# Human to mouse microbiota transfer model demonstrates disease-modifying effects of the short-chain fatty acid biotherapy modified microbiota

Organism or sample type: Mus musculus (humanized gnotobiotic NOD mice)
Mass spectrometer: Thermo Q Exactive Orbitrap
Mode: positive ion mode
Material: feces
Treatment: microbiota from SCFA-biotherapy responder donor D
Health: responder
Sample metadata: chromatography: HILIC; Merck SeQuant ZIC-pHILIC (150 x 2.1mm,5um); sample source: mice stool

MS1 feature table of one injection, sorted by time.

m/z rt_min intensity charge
784.490 3.89 1.1e6 -
475.295 3.89 1.1e6 -
569.340 3.90 3.3e6 -
358.132 3.90 2.0e6 -
479.296 3.90 1.4e6 -
680.425 3.90 1.4e6 -
286.275 3.90 1.1e6 -
228.196 3.92 3.2e6 -
195.102 3.92 1.1e6 -
423.363 3.93 2.6e6 -
176.038 3.93 1.2e6 -
349.238 3.93 1.1e6 -
663.454 3.93 9.7e5 -
380.192 3.95 3.8e6 -
480.309 3.95 2.7e6 -
533.297 3.95 1.7e6 -
510.355 3.95 1.7e6 -
378.312 3.95 1.4e6 -
523.361 3.96 4.3e6 -
633.355 3.96 2.0e6 1
448.251 3.96 1.4e6 -
217.108 3.96 1.4e6 -
502.293 3.96 1.2e6 -
398.275 3.96 1.1e6 -
573.300 3.96 1.0e6 -
414.195 3.98 3.0e6 -
363.166 3.98 1.7e6 -
442.312 3.98 1.1e6 -
151.097 3.99 3.8e6 -
429.308 3.99 3.3e6 1
570.358 3.99 2.9e6 -
379.244 3.99 2.6e6 -
542.325 3.99 2.1e6 -
253.217 3.99 1.6e6 -
518.349 3.99 1.6e6 -
249.149 3.99 1.4e6 -
459.315 3.99 1.3e6 -
234.135 3.99 1.2e6 -
133.086 3.99 1.2e6 -
470.254 3.99 1.1e6 -
